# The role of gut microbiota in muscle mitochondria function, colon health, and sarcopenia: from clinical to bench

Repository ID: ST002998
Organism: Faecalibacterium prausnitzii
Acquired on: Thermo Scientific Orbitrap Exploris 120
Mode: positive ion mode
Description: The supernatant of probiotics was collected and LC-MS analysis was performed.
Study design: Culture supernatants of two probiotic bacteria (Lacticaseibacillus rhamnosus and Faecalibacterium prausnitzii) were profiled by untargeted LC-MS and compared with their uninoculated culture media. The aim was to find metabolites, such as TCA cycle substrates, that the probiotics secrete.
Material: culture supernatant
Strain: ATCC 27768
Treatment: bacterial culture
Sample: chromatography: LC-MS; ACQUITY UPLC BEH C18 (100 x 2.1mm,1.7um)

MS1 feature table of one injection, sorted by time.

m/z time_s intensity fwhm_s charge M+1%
961.5 232 5.2e5 3 - -
482.3 232 4.8e5 7 - -
890.4 232 4.4e5 3 - -
313.1 232 3.6e5 6 - -
819.4 232 3.6e5 3 - -
517.3 232 3.6e6 3 - -
590.8 232 2.7e6 3 - -
597.3 232 1.8e6 3 - -
698.8 232 1.3e6 3 - -
1054.5 232 1.2e6 3 - -
597.8 232 9.0e5 4 - -
297.1 232 8.5e5 3 - -
391.2 232 7.9e5 8 - -
1070.0 232 4.6e5 3 - -
265.1 232 4.5e5 7 - -
687.8 232 4.2e5 3 - -
499.3 232 3.6e5 4 - -
611.3 232 3.5e5 7 - -
830.4 232 3.4e5 3 - -
529.3 232 3.3e5 13 - -
1093.0 232 3.1e5 5 - -
789.4 232 2.3e5 5 - -
242.1 233 1.9e6 4 - -
767.4 233 1.0e6 4 1 52
245.1 233 9.8e5 3 - -
677.8 233 8.8e5 3 - -
603.7 233 4.7e5 3 - -
240.1 233 4.3e5 3 - -
254.2 233 3.8e5 5 - -
312.1 233 2.9e5 5 - -
794.3 233 2.9e5 5 1 70
775.4 233 2.7e5 10 - -
811.4 233 2.6e5 4 - -
332.7 233 2.6e5 5 - -
589.3 234 2.4e6 5 - -
763.3 234 1.9e6 4 1 40
545.3 234 1.8e6 3 - -
388.2 234 1.5e6 6 - -
309.1 234 1.4e6 3 - -
371.2 234 1.1e6 7 - -
665.3 234 1.0e6 3 - -
770.4 234 8.2e5 3 1 39
677.3 234 7.5e5 5 1 47
713.4 234 7.2e5 4 - -
395.2 234 6.5e5 4 - -
549.1 234 6.3e5 2 - -
396.2 234 6.2e5 7 - -
252.1 234 4.9e5 11 - -
715.3 234 4.5e5 5 - -
799.3 234 4.4e5 5 - -
224.1 234 3.9e5 4 - -
736.4 234 3.7e5 6 - -
729.7 234 3.7e5 3 - -
558.2 234 2.9e5 5 - -
627.3 234 2.8e5 6 - -
820.4 234 2.8e5 7 - -
664.3 234 2.3e5 7 - -
116.0 234 3.3e6 3 - -
476.2 234 3.2e6 3 1 24
422.2 234 2.6e6 8 - -
582.8 234 2.2e6 5 1 13
74.0 234 2.1e6 5 - -
646.7 234 1.8e6 5 1 24
533.3 234 1.6e6 3 - -
647.3 234 1.2e6 4 - -
271.1 234 1.2e6 3 - -
729.0 234 1.0e6 5 - -
696.3 234 9.8e5 4 - -
346.2 234 9.7e5 3 - -
263.7 234 9.0e5 5 - -
306.1 234 8.3e5 4 - -
421.2 234 7.7e5 3 - -
685.3 234 5.9e5 11 1 58
585.4 234 5.7e5 3 - -
182.1 234 5.7e5 4 - -
613.2 234 5.0e5 5 - -
737.9 234 4.9e5 4 - -
588.8 234 4.7e5 3 - -
738.3 234 4.3e5 7 - -
685.8 234 3.6e5 6 - -
584.3 234 3.0e5 3 - -
557.3 234 2.6e5 5 - -
318.1 235 3.5e6 3 - -
263.2 235 3.2e6 4 - -
462.2 235 3.1e6 3 - -
341.2 235 2.7e6 4 - -
657.3 235 1.4e6 3 1 39
289.2 235 1.4e6 5 - -
201.1 235 1.0e6 3 - -
185.1 235 8.4e5 5 - -
675.1 235 7.3e5 3 - -
288.2 235 7.0e5 5 - -
656.3 235 6.6e5 7 - -
467.2 235 6.1e5 3 - -
750.4 235 4.5e5 4 - -
839.4 235 3.2e5 11 - -
805.4 235 3.1e5 6 - -
417.2 236 2.9e6 11 - -
343.2 236 2.7e6 3 - -
333.2 236 2.5e6 3 - -
